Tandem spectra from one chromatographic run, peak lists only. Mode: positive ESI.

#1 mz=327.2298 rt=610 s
327.2328:999 325.2730:194 155.0903:108 279.9050:104 192.8804:91 282.2888:82 121.0996:80 178.1745:78 285.2977:71 238.8736:65 306.2339:60 254.9057:58 176.1523:56 191.1710:54 283.1557:54 109.1017:52 199.1494:52 242.2101:52 305.0077:52 267.2589:50 195.1376:45 122.0287:43 279.1011:43 302.8235:43 245.9385:41 269.9080:39 304.2910:39 228.8888:37

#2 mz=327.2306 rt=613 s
327.2267:999 325.2713:233 325.2105:230 244.8985:171 251.9206:111 179.1368:104 261.8946:90 233.8973:87 240.8705:87 304.9221:87 215.0715:84 263.8635:84 320.8991:84 119.0490:73 302.8792:73 243.8838:70 222.8678:63 256.9128:63 269.0235:63 279.8973:63 304.0940:56 325.1428:52 236.1731:49 286.3074:45 125.0920:42

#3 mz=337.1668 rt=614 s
337.1660:999 189.0045:289 203.0179:206 335.1514:144 200.9986:124 185.0187:111 225.0404:111 174.9880:107 169.0193:82 239.0586:81 157.0226:79 162.9855:79 85.0325:72 148.9962:69 219.0336:69 140.9881:65 335.2248:65 185.0463:60 211.0286:60 156.9614:59 176.9832:57 335.1209:57 150.9804:55 193.0527:55 239.0358:55 170.0886:54 196.0969:54 131.0034:52

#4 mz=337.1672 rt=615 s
337.1703:999 225.0420:569 140.9827:357 199.0272:273 174.9922:231 190.0092:212 199.0035:197 184.9908:186 203.0174:144 131.0012:139 183.0319:136 335.1570:129 189.0019:123 164.9947:107 281.1099:105 156.9994:102 185.0476:97 167.0022:94 151.0047:92 167.0358:92 182.9929:92 138.0072:89 145.0080:89 213.8769:89 227.0714:89 207.0504:87 254.9112:87 217.0611:84

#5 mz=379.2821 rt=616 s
379.2860:999 337.1627:204 245.1357:159 340.1736:145 338.1700:142 269.1112:124 339.1626:121 319.2027:114 217.8821:111 337.0854:111 377.7796:97 187.0436:93 215.1331:90 157.0179:86 345.1478:86 187.0130:83 337.1348:83 352.1806:83 169.0192:80 176.9892:80 194.9797:76 322.2406:76 341.0049:76 294.1235:73 207.0682:69 220.2152:69 357.8117:69 377.2332:69

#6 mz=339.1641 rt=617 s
337.1017:999 337.1718:567 189.0067:417 337.2100:369 174.9877:271 322.9715:252 266.9540:228 241.0412:218 335.1472:213 191.0057:209 239.9905:209 205.0560:189 181.0239:165 229.0407:165 201.0138:155 205.0269:155 131.0103:150 168.9877:150 239.0405:150 248.9515:150 137.0932:145 337.2703:145 140.1409:141 181.0583:141 197.0146:141 144.9931:131 263.2312:131 264.8921:131

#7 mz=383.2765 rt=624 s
383.2774:999 342.8075:113 331.2021:86 175.1565:83 228.0763:80 162.9049:77 199.9362:77 353.1700:71 203.1430:68 186.9565:65 199.0799:65 368.3834:65 283.1419:62 218.1041:59 306.9758:54 234.8597:51 381.3277:51 172.9817:48 269.2314:48 189.1658:42 251.9134:33

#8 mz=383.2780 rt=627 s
383.2772:999 381.3526:118 381.2936:111 242.8537:91 187.0866:88 367.0335:88 381.1888:88 339.3522:84 269.2195:81 136.9330:78 327.0094:78 292.9668:71 260.1965:67 340.8594:67 379.9958:67 264.8875:57 367.2083:57 217.0844:47 320.8590:47 326.8206:47 370.0243:47

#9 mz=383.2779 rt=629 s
383.2751:999 381.2454:162 318.8686:158 370.4517:126 164.1142:107 325.8419:99 200.9166:95 334.1537:91 246.9043:87 325.0998:79 381.3441:79 291.2191:75 201.0135:71 215.9664:71 266.7993:71 379.8411:55 361.7995:47

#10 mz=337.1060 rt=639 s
337.1060:999 331.2141:266 294.7281:210 313.2078:182 241.9074:114 195.1741:108 303.7342:108 294.9084:99 305.9708:99 209.0231:93 164.0397:84 96.0903:74 224.0436:74 312.7497:74 94.9950:71 242.8522:68 109.0992:65 318.2135:65 330.3746:65 252.9230:62 294.2268:62 294.8614:62 302.8609:62 313.9182:59 273.8840:56 331.1625:56 270.9859:53 300.8779:53

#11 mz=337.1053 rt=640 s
337.1042:999 335.2570:180 294.9029:144 331.2111:144 335.2175:144 294.7080:126 138.0526:123 178.0386:119 335.3324:112 83.0875:108 303.2176:105 303.7461:87 313.2065:83 162.8686:72 295.8385:72 315.8534:72 289.8733:65 140.0694:61 246.8340:61 279.0307:54 188.1391:50 335.1661:47

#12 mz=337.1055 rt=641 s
337.1050:999 335.1859:154 331.2159:142 328.7755:120 292.0985:107 219.0703:91 262.9884:79 254.9105:76 257.2260:76 192.8779:72 251.8935:72 202.9602:69 230.8642:69 267.1954:69 304.0029:69 135.0827:66 335.1537:66 197.0770:60 312.9298:60 332.2307:60 161.1321:54 274.8477:54 315.8770:54 308.9044:50 335.2632:50 294.8944:47

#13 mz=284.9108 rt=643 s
242.2475:999 261.9020:940 262.8922:573 281.8995:514 279.9008:500 221.9009:470 83.0524:455 283.2643:455 280.9846:441 228.8955:411 111.1052:382 113.1339:367 93.0668:353 192.8807:353 173.8830:338 242.2835:338 229.8960:323 149.1282:308 220.9026:279 283.1456:264 232.7997:250 238.1519:250 149.9654:235 162.9136:235 157.1257:206 248.9027:176 264.8969:176 233.8922:162

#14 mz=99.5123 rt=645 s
97.0086:999 96.0066:422 88.0046:389 94.9438:300 90.9176:178

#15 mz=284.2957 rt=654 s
284.2927:999 279.9098:252 85.1006:196 185.1486:196 242.0490:152 265.2476:149 224.9919:121 157.1203:112 83.0812:103 100.0810:96 259.8969:96 248.2393:90 95.0462:84 97.0999:81 228.8959:81 168.9785:75 210.8846:75 229.9008:75 265.1940:75 261.8799:72 184.9532:62 241.8757:62 101.0611:59 177.1633:59 181.1924:56 238.8730:56 244.1939:53 247.2347:50

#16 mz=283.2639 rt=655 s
149.1346:999 129.1014:628 220.8680:580 123.1245:483 258.9030:483 225.2186:467 95.0815:435 99.1215:435 238.8710:435 98.9543:419 262.8642:419 274.9433:419 181.1554:403 259.0892:370 261.9004:370 153.1281:338 255.2022:322 136.1187:306 208.8559:306 261.8428:306 265.1862:306 265.2496:306 143.1354:290 222.1134:274 279.9094:274 230.8987:226 246.9072:226

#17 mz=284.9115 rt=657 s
261.8954:999 210.8872:796 253.9114:740 283.2312:740 115.9660:685 269.1941:611 181.9660:574 192.8723:555 265.2572:462 223.8611:444 238.8835:444 220.8654:407 246.9031:407 259.8969:388 265.2208:388 280.9055:370 233.8924:352 230.8593:333 212.8767:314 249.2464:314 229.8920:296 234.8909:296 75.0760:278 235.9101:240

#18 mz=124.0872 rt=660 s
124.0878:999 106.0287:79

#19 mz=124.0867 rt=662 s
124.0872:999 101.9501:49

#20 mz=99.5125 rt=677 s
99.5129:999 97.0101:404 97.5088:262 88.0060:254 90.5830:254 87.9906:246

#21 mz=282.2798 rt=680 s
282.2837:999 243.8877:211 258.8970:154 79.0527:145 135.1191:136 226.0145:123 95.0841:119 192.8789:97 93.0617:92 123.1148:92 198.1830:88 261.8920:88 255.8470:84 121.0606:75 168.9811:70 217.9049:62 237.0883:62 279.9075:62 230.8698:53

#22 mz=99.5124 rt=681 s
97.0094:999 99.5116:285 88.0202:176

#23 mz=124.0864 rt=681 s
124.0870:999 123.0560:586 124.0578:166

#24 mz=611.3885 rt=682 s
611.3903:999 608.9068:117 87.0434:107 609.4169:52 588.3907:48 258.1673:38 594.7813:28 507.3670:26 171.0698:26 528.1677:25 546.0062:24 195.0691:23 81.0292:22 392.3182:22 471.1461:22 538.6144:21 573.4634:21 574.5991:21 604.3003:21 425.7297:20 180.1143:19 198.0883:19

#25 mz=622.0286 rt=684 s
622.0280:999 619.3640:100 619.3900:95 540.0132:89 331.9490:56 290.9311:51 288.9324:44 415.9811:40 184.8953:38 267.9641:38 558.0192:38 248.9199:37 393.9493:37 329.9612:34 413.9638:33 467.3109:32 477.9851:32 287.9456:30 289.9500:30 539.9738:30 200.1234:29 502.7165:29 619.2462:26 287.9623:26 417.7169:26 163.0059:25 185.8714:25 380.2518:25

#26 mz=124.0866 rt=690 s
124.0861:999 115.9678:95

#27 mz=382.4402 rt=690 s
382.4369:999 338.3408:79 315.8827:75 160.9107:72 377.2293:68 339.8856:57 116.9704:55 142.9912:55 75.0273:53 174.1430:49 283.1150:45 147.0850:43 254.8849:43 270.3151:43 290.8397:43 146.1170:40 191.0367:40 231.0540:40 380.2720:38 125.0622:36 205.0797:36 308.2163:34 259.1284:32

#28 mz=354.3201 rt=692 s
354.3186:999 331.3054:970 313.2910:218 113.0809:186 332.3065:173 131.0896:170 117.0704:157 99.0626:151 260.0282:129 77.0089:122 349.3173:109 187.1437:106 85.0505:103 351.8375:96 149.0988:90 334.3242:84 352.3336:84 95.0163:77 273.2518:74 298.3186:74 107.0537:71 89.0424:67 115.0354:67 97.0448:64 251.0142:64 312.3286:61 127.0944:58 314.0356:58

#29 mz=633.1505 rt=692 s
633.1553:999 87.0446:197 227.0388:135 372.1079:107 373.0948:98 206.1416:81 203.1276:66 467.6878:66 356.0611:63 447.1082:63 217.0381:61 631.1324:59 631.5405:59 223.0616:57 339.1291:57 474.2073:57 174.0724:55 241.0824:55 287.0114:55 397.0823:55 268.9492:52 354.9178:52 123.1198:50 329.0064:50 360.0296:50 453.7953:50 521.1144:50 630.3780:50

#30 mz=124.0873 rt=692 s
124.0844:999 107.0610:148 115.9662:66 116.9721:36

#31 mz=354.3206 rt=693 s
331.3057:999 354.3173:595 313.2880:281 333.3018:197 147.0840:155 349.3113:138 77.0043:135 332.3185:123 163.1033:117 298.3084:108 97.0423:105 117.0697:99 310.8958:87 327.2665:87 284.2909:84 331.2527:84 131.0885:81 309.2664:81 194.1147:78 111.0608:75 145.1063:75 330.9185:72 338.3448:72 136.0759:69 333.2738:69 313.1840:66 127.0928:63 233.1938:63

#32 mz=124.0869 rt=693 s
124.0891:999 115.9637:135 116.9721:77

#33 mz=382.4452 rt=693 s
382.4431:999 321.3195:278 339.3467:231 338.3417:204 267.8743:157 195.0825:134 215.8957:120 353.1968:116 364.2696:116 236.9612:111 97.1005:106 361.8253:106 334.0650:102 142.9908:97 179.1824:83 199.0311:83 213.0077:83 293.1464:79 380.2598:79 380.3011:69

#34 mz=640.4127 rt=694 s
640.4089:999 637.9278:173 87.0435:140 638.4311:95 617.9096:45 171.0144:37 588.3842:35 138.0098:34 81.0303:28 207.0156:27 229.1356:25 391.3111:24 475.2960:24 546.3743:24 637.2672:24 636.8944:23 288.1800:22 203.0438:22 203.1324:21 355.8504:21 107.0746:20 303.7817:20 87.0190:19 580.7851:19 638.5670:19

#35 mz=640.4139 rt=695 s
640.4096:999 638.4349:105 637.9346:102 87.0421:56 200.1219:35 258.1647:30 229.1447:27 203.1295:20 556.9785:17 203.1199:16 617.4352:15 152.9965:14 594.4099:14 637.2986:14 203.0716:14 341.1842:14 632.3532:14 234.1543:12 290.8683:12 280.1855:12 287.1829:12 617.9016:12

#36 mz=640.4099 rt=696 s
640.4113:999 637.9282:113 87.0440:77 638.4194:40 137.0064:27 301.1493:24 367.3385:21 171.0165:21 81.0337:20 134.9902:20 637.3976:20 638.4697:19 422.7258:18 464.8775:18 310.7962:18 163.0913:17 209.0090:17 229.1551:16 559.8412:16 302.1247:15 555.6379:15 633.5438:15 183.0633:14 596.3875:14 234.8710:14 638.3559:14

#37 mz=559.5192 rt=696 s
559.5165:999 557.3770:44 318.7997:29 472.7344:28 511.7037:28 515.3160:28 540.1708:26 81.0295:25 81.0644:24 466.7052:23 503.2352:22 388.7251:22 185.0091:21 557.8807:21 177.1318:20 311.1783:20 429.6709:20 235.1594:18 553.8217:18 157.1210:17 310.3067:17 427.2709:17 184.8906:17 193.1093:17 260.9468:17 534.6329:17 544.5911:17 553.4097:17

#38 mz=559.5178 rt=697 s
559.5162:999 342.7578:31 101.0716:27 384.7437:27 282.2798:25 232.9385:21 490.8303:21 87.0426:20 238.1550:20 522.6703:20 493.7310:20 309.7631:18 376.1297:17 340.1917:16 515.3207:16 557.1675:16 422.7384:15 527.1516:15 284.8177:15 200.0751:13 388.7542:12 551.2953:11 310.3112:10 322.9846:10 516.7625:9

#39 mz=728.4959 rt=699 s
728.4976:999 726.0236:90 725.4898:60 686.4363:42 717.4932:38 726.7335:38 726.5048:36 725.9644:30 563.3607:29 90.0545:28 121.0982:28 341.2475:28 322.9607:27 724.8304:26 420.9669:25 460.7835:25 587.5369:25 675.1351:25 204.0583:24 342.7751:24 382.2184:24 390.9780:24 447.6560:24 640.9141:24 718.5038:24 724.3544:24 368.2083:23 564.9029:23

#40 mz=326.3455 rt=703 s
326.3456:999 279.9065:472 261.8953:445 192.8773:245 238.8748:209 95.0850:168 233.8990:168 284.2911:168 192.8248:159 230.8911:159 284.9043:127 261.8547:118 310.3113:118 197.1743:109 253.9026:109 190.9031:104 216.8930:104 313.6851:104 87.0458:100 200.9901:100 245.8971:100 284.8035:100 324.3220:100 210.8773:95 251.8875:91 135.1191:82 167.0287:82 235.9001:82

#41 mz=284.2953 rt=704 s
261.8930:999 279.9056:467 228.8986:402 233.9037:391 200.0903:347 140.9571:315 262.8923:293 281.9034:282 226.2234:271 220.8682:250 230.8810:239 259.8954:228 280.1938:228 202.8664:217 251.9109:217 279.8784:185 253.8989:174 261.8604:174 280.8707:119

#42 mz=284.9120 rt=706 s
238.8812:999 261.8928:545 279.9042:493 113.1300:441 215.8894:389 230.8613:389 243.9882:350 145.1015:337 192.9996:337 201.1830:324 211.8842:324 203.8947:311 235.8845:311 251.9096:285 155.9998:272 283.2801:272 228.8945:259 263.8898:259 244.9137:233 181.1541:221 262.8664:221 265.2610:221 123.1133:208 233.8854:208 281.8973:208 85.0991:195 231.8604:195 243.8743:182

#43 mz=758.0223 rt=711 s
758.0224:999 755.5421:154 755.0433:109 184.0720:84 756.0406:81 117.0893:73 754.9505:34 145.0416:32 756.4587:30 720.4172:28 520.2700:27 175.1383:26 418.2644:26 721.0316:26 149.0249:25 705.7986:25 720.4564:25 754.5839:25 474.3290:24 756.3772:23 253.1762:23 384.2662:23 505.3369:23 756.3176:23 755.7209:22 125.0005:21 244.1640:21 424.7657:21

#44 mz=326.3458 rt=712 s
284.2943:999 261.8954:187 285.3007:186 284.8080:80 279.9091:77 324.3281:67 235.8958:41 83.0837:36 266.2809:36 284.1919:35 278.1325:34 280.8880:33 284.1699:33 286.3179:33 79.0568:31

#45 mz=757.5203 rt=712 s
757.5161:999 755.0352:129 755.5487:76 184.0744:41 734.0117:33 669.9421:31 117.0898:29 233.1792:29 175.1306:29 215.1316:24 706.4896:24 322.2044:23 217.1824:22 445.7127:22 186.1177:21 754.4073:21 224.0506:19 415.2615:19 389.2578:19 524.3339:19 669.2120:19 115.0669:18 516.7057:18 229.0687:17 382.8524:17 755.1351:17 361.2302:17 311.2121:16

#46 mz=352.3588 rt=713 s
352.3591:999 310.3321:164 331.2669:105 247.9204:90 309.9423:86 219.8897:78 284.8084:78 236.9401:74 324.0394:74 196.0394:66 234.0907:62 240.1193:62 167.1843:55 314.7628:51 323.7333:51

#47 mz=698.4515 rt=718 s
698.4539:999 695.9702:123 696.4691:110 87.0426:88 229.1418:60 675.4446:34 651.1234:21 646.4330:20 115.0763:18 344.2187:17 647.4286:17 213.1667:17 116.0789:16 233.1799:16 140.0720:15 331.2359:15 317.2172:15 342.7825:15 696.1155:15 226.1172:14 248.1656:14 531.4902:13 130.0983:12 595.7861:12 696.8788:12

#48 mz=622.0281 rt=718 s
622.0318:999 619.3578:103 620.3729:90 540.0027:77 455.9920:53 475.9945:48 393.9837:43 290.0065:41 87.0440:37 558.0200:33 287.9546:32 175.1326:32 618.9105:30 184.8925:28 618.4158:26 88.0468:26 270.9113:26 284.8091:26 330.9758:26 560.4755:26 228.9048:25 168.0104:24 256.9019:23 560.5023:23 187.0416:22 336.8178:22 352.9411:22 138.0328:21

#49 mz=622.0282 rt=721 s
622.0290:999 619.3621:125 620.3717:104 393.9673:79 619.4029:73 618.9070:71 539.9942:63 233.1760:54 175.1322:50 157.1272:45 618.4191:42 316.9422:37 243.9395:35 247.9347:34 287.9403:34 451.7849:34 311.9471:32 435.9883:30 131.9613:29 172.0960:29 606.6846:29 284.8254:28 265.1078:27 292.9355:27 413.9799:26 597.4611:25 234.1750:24 455.9893:24

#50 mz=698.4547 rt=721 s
698.4538:999 695.9763:194 696.4713:119 675.4418:57 87.0424:54 316.2081:25 261.1641:24 145.0876:22 81.0324:21 184.8924:19 316.7087:18 233.1800:17 591.3827:17 371.2476:17 215.1341:16 695.8856:16 387.0086:15 216.1559:15 648.0939:14 656.6277:14 696.9333:14 339.7442:14 561.2846:13 175.1308:13 527.1630:13 676.8147:13 690.5619:13

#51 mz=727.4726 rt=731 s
727.4744:999 685.4361:647 686.4414:281 725.4968:108 725.0029:98 687.4445:85 704.4631:64 87.0420:52 203.1277:36 704.9667:30 675.4622:25 172.0951:21 256.1216:21 145.0806:21 184.8902:21 725.7458:21 287.1960:20

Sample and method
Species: Mus musculus
Instrument: maXis
Dataset: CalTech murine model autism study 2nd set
